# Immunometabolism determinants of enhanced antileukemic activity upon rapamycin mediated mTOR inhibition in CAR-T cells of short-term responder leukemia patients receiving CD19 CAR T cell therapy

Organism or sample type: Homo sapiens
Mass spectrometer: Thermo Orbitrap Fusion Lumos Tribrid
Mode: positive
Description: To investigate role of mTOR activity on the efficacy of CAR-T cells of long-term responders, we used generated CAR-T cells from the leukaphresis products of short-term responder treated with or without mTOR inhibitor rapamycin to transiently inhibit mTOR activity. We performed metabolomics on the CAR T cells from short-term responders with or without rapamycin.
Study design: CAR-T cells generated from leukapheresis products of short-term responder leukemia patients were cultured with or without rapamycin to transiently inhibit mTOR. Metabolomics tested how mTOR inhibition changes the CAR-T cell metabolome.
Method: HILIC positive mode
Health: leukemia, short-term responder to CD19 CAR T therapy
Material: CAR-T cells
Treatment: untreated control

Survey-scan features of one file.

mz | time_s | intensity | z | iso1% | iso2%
148.0427 | 657 | 3.8e5 | - | - | -
269.0805 | 657 | 3.5e5 | - | - | -
235.1826 | 658 | 7.2e5 | - | - | -
243.1291 | 658 | 5.9e5 | - | - | -
195.0797 | 658 | 5.2e5 | - | - | -
106.2690 | 658 | 3.9e5 | - | - | -
241.0870 | 658 | 3.8e5 | - | - | -
119.3006 | 658 | 3.8e5 | - | - | -
502.1859 | 658 | 1.2e6 | - | - | -
451.1892 | 658 | 1.1e6 | - | - | -
740.2855 | 658 | 1.1e6 | - | - | -
737.7862 | 658 | 9.6e5 | - | - | -
152.0373 | 658 | 8.2e5 | - | - | -
475.1892 | 658 | 7.2e5 | - | - | -
81.0447 | 658 | 7.1e5 | - | - | -
369.2165 | 658 | 7.0e5 | - | - | -
261.0669 | 658 | 6.6e5 | - | - | -
261.1011 | 659 | 1.4e6 | - | - | -
618.7372 | 659 | 8.5e5 | - | - | -
711.2687 | 659 | 7.0e5 | - | - | -
157.1335 | 659 | 5.6e5 | - | - | -
80.1310 | 660 | 3.5e5 | - | - | -
99.0910 | 660 | 2.9e5 | - | - | -
104.0706 | 660 | 4.5e5 | - | - | -
781.2483 | 661 | 4.9e5 | - | - | -
173.0785 | 661 | 3.1e5 | - | - | -
495.1528 | 661 | 1.8e5 | - | - | -
125.1073 | 661 | 4.3e5 | - | - | -
299.0441 | 661 | 3.1e5 | - | - | -
803.2305 | 661 | 2.2e5 | - | - | -
359.0560 | 661 | 1.5e5 | - | - | -
625.1533 | 662 | 2.3e5 | - | - | -
545.1469 | 662 | 1.4e5 | - | - | -
273.1674 | 662 | 1.4e5 | - | - | -
447.0760 | 662 | 8.7e5 | - | - | -
341.0284 | 662 | 4.6e5 | - | - | -
257.0546 | 662 | 4.4e5 | - | - | -
529.0787 | 662 | 2.8e5 | - | - | -
95.0604 | 662 | 2.6e5 | - | - | -
265.1773 | 662 | 1.8e5 | - | - | -
343.0253 | 662 | 1.6e5 | - | - | -
601.1089 | 662 | 1.3e5 | - | - | -
274.0833 | 663 | 1.3e6 | 1 | 10 | -
296.0654 | 663 | 5.4e5 | - | - | -
284.9725 | 663 | 3.0e5 | - | - | -
219.0312 | 663 | 2.5e5 | - | - | -
254.9829 | 663 | 2.1e5 | - | - | -
113.1073 | 663 | 1.8e5 | - | - | -
423.0317 | 663 | 1.4e5 | - | - | -
534.1632 | 663 | 1.3e5 | - | - | -
354.0788 | 663 | 1.2e5 | - | - | -
250.1779 | 663 | 1.2e5 | - | - | -
378.0681 | 664 | 1.4e5 | - | - | -
433.0045 | 664 | 7.7e5 | 1 | 12 | -
181.0335 | 664 | 7.1e5 | - | - | -
102.1277 | 664 | 6.4e5 | - | - | -
197.0591 | 664 | 4.7e5 | - | - | -
202.9693 | 664 | 2.4e5 | - | - | -
426.9876 | 664 | 2.3e5 | - | - | -
323.0624 | 664 | 1.8e5 | - | - | -
387.0548 | 664 | 1.5e5 | - | - | -
167.0229 | 664 | 1.4e5 | - | - | -
180.0326 | 664 | 1.2e5 | - | - | -
344.9845 | 665 | 5.9e5 | 1 | 15 | -
241.0230 | 665 | 2.0e5 | - | - | -
271.0029 | 665 | 1.3e5 | - | - | -
368.0473 | 665 | 1.2e5 | - | - | -
81.0447 | 665 | 5.1e5 | - | - | -
244.9541 | 665 | 3.4e5 | - | - | -
86.0964 | 665 | 2.5e5 | - | - | -
515.0072 | 665 | 2.2e5 | 1 | 18 | -
219.0411 | 665 | 1.9e5 | - | - | -
104.9960 | 665 | 1.3e5 | - | - | -
246.9511 | 665 | 1.2e5 | - | - | -
189.0048 | 665 | 1.1e5 | - | - | -
217.1047 | 666 | 7.0e5 | - | - | -
170.1004 | 666 | 1.3e5 | - | - | -
106.0862 | 667 | 4.1e5 | - | - | -
146.9804 | 667 | 1.4e6 | 1 | 5 | -
124.0869 | 667 | 4.0e5 | - | - | -
140.1046 | 667 | 2.0e5 | - | - | -
261.1309 | 667 | 1.9e5 | - | - | -
226.9880 | 668 | 2.4e5 | - | - | -
92.0369 | 668 | 2.1e5 | - | - | -
292.9600 | 668 | 1.5e5 | - | - | -
208.0751 | 668 | 8.0e5 | 1 | 6 | -
230.0572 | 668 | 3.8e5 | - | - | -
252.0390 | 668 | 2.1e5 | - | - | -
242.1152 | 669 | 1.2e6 | 1 | 11 | -
262.9816 | 669 | 8.6e5 | 1 | 8 | -
264.0972 | 669 | 5.4e5 | 1 | 12 | -
81.0447 | 670 | 5.1e5 | - | - | -
124.0869 | 670 | 4.4e5 | - | - | -
271.9730 | 670 | 1.2e5 | - | - | -
103.9554 | 670 | 1.2e5 | - | - | -
106.0862 | 671 | 4.4e5 | - | - | -
130.1590 | 671 | 3.5e5 | - | - | -
80.9478 | 671 | 2.5e5 | - | - | -
324.9214 | 671 | 1.2e5 | - | - | -
102.1277 | 671 | 6.2e5 | - | - | -
267.0093 | 671 | 1.3e5 | - | - | -
128.9535 | 672 | 5.5e5 | - | - | -
162.0087 | 672 | 2.3e5 | - | - | -
125.1073 | 674 | 5.5e5 | - | - | -
146.9804 | 674 | 1.4e6 | - | - | -
74.0964 | 674 | 1.3e6 | - | - | -
106.0862 | 674 | 4.0e5 | - | - | -
198.9956 | 674 | 1.2e5 | - | - | -
177.0135 | 674 | 1.2e5 | - | - | -
83.0604 | 675 | 1.3e6 | - | - | -
74.0964 | 676 | 1.2e6 | - | - | -
302.9397 | 676 | 2.7e5 | - | - | -
184.0945 | 677 | 4.4e5 | - | - | -
222.0908 | 677 | 3.5e5 | 1 | 11 | -
244.0727 | 677 | 1.7e5 | - | - | -
102.1277 | 677 | 6.4e5 | - | - | -
298.0252 | 677 | 1.3e5 | - | - | -
266.0547 | 677 | 1.2e5 | - | - | -
81.0447 | 678 | 5.7e5 | - | - | -
125.1073 | 678 | 5.3e5 | - | - | -
134.0189 | 678 | 3.5e5 | - | - | -
663.4530 | 679 | 1.5e5 | - | - | -
106.0862 | 680 | 4.2e5 | 1 | 6 | -
90.0550 | 680 | 2.4e5 | - | - | -
122.0964 | 680 | 2.1e5 | - | - | -
267.9680 | 680 | 1.3e5 | - | - | -
154.0587 | 680 | 1.1e6 | 1 | 5 | -
176.0407 | 680 | 9.1e5 | - | - | -
102.1277 | 680 | 6.0e5 | - | - | -
136.0481 | 680 | 4.7e5 | - | - | -
146.0925 | 680 | 3.7e5 | - | - | -
258.0438 | 680 | 2.1e5 | - | - | -
427.1313 | 680 | 2.0e5 | - | - | -
225.2075 | 681 | 8.9e5 | 1 | 14 | -
264.0972 | 681 | 6.5e5 | 1 | 8 | -
114.1026 | 681 | 5.3e5 | - | - | -
242.9728 | 683 | 1.6e5 | - | - | -
247.0041 | 683 | 1.4e5 | - | - | -
107.9668 | 683 | 1.4e5 | - | - | -
102.1277 | 684 | 6.3e5 | - | - | -
125.1073 | 684 | 5.8e5 | - | - | -
81.0447 | 684 | 4.8e5 | 1 | 8 | -
83.0604 | 684 | 1.4e6 | - | - | -
124.0869 | 684 | 5.0e5 | - | - | -
80.9479 | 684 | 3.9e5 | - | - | -
191.0462 | 686 | 2.5e5 | - | - | -
213.0281 | 686 | 2.2e5 | - | - | -
169.0642 | 686 | 5.0e5 | - | - | -
411.1343 | 687 | 3.3e5 | - | - | -
433.1160 | 687 | 3.0e5 | - | - | -
455.0981 | 687 | 2.3e5 | - | - | -
403.0497 | 687 | 1.8e5 | - | - | -
152.0377 | 687 | 1.7e5 | - | - | -
253.1330 | 687 | 1.7e5 | - | - | -
389.1524 | 687 | 1.6e5 | - | - | -
297.0024 | 687 | 1.6e5 | - | - | -
274.0534 | 687 | 1.2e5 | - | - | -
81.0447 | 687 | 5.5e5 | - | - | -
321.0468 | 687 | 4.7e5 | 1 | 7 | -
359.0023 | 687 | 1.5e5 | - | - | -
139.1230 | 688 | 2.2e5 | - | - | -
74.0965 | 689 | 1.3e6 | - | - | -
504.2646 | 689 | 1.1e5 | - | - | -
88.0757 | 690 | 1.8e5 | - | - | -
124.0869 | 691 | 5.0e5 | 1 | 9 | -
74.0964 | 691 | 1.4e6 | - | - | -
146.9804 | 692 | 1.4e6 | - | - | -
129.0659 | 692 | 2.4e5 | - | - | -
105.1023 | 692 | 1.3e5 | - | - | -
130.1591 | 693 | 3.6e5 | - | - | -
160.1332 | 693 | 3.6e5 | - | - | -
134.0188 | 693 | 4.6e5 | - | - | -
104.0706 | 693 | 2.7e5 | - | - | -
74.0964 | 694 | 1.3e6 | - | - | -
164.0294 | 694 | 1.5e5 | - | - | -
216.0220 | 694 | 1.9e5 | - | - | -
117.0659 | 694 | 1.2e5 | - | - | -
124.0869 | 695 | 4.6e5 | - | - | -
471.1573 | 696 | 1.5e5 | - | - | -
247.0578 | 696 | 6.4e5 | - | - | -
81.0447 | 696 | 5.2e5 | - | - | -
148.0427 | 697 | 6.0e5 | - | - | -
118.0863 | 697 | 5.5e5 | - | - | -
106.0863 | 697 | 5.3e5 | - | - | -
124.0869 | 697 | 5.1e5 | - | - | -
413.0399 | 697 | 4.8e5 | 1 | 10 | -
269.0398 | 697 | 4.2e5 | - | - | -
291.0219 | 697 | 4.1e5 | - | - | -
120.0656 | 697 | 1.4e5 | - | - | -
98.9842 | 697 | 1.1e5 | - | - | -
120.0032 | 697 | 7.1e5 | - | - | -
146.1176 | 699 | 1.1e6 | - | - | -
416.2127 | 699 | 2.0e5 | - | - | -
284.0095 | 699 | 1.7e5 | - | - | -
202.0063 | 699 | 2.1e5 | - | - | -
146.9804 | 701 | 1.4e6 | - | - | -
164.9300 | 701 | 4.5e5 | - | - | -
255.1010 | 701 | 1.2e6 | 1 | 8 | 4
277.0829 | 701 | 5.9e5 | 1 | 9 | -
299.0649 | 701 | 2.7e5 | - | - | -
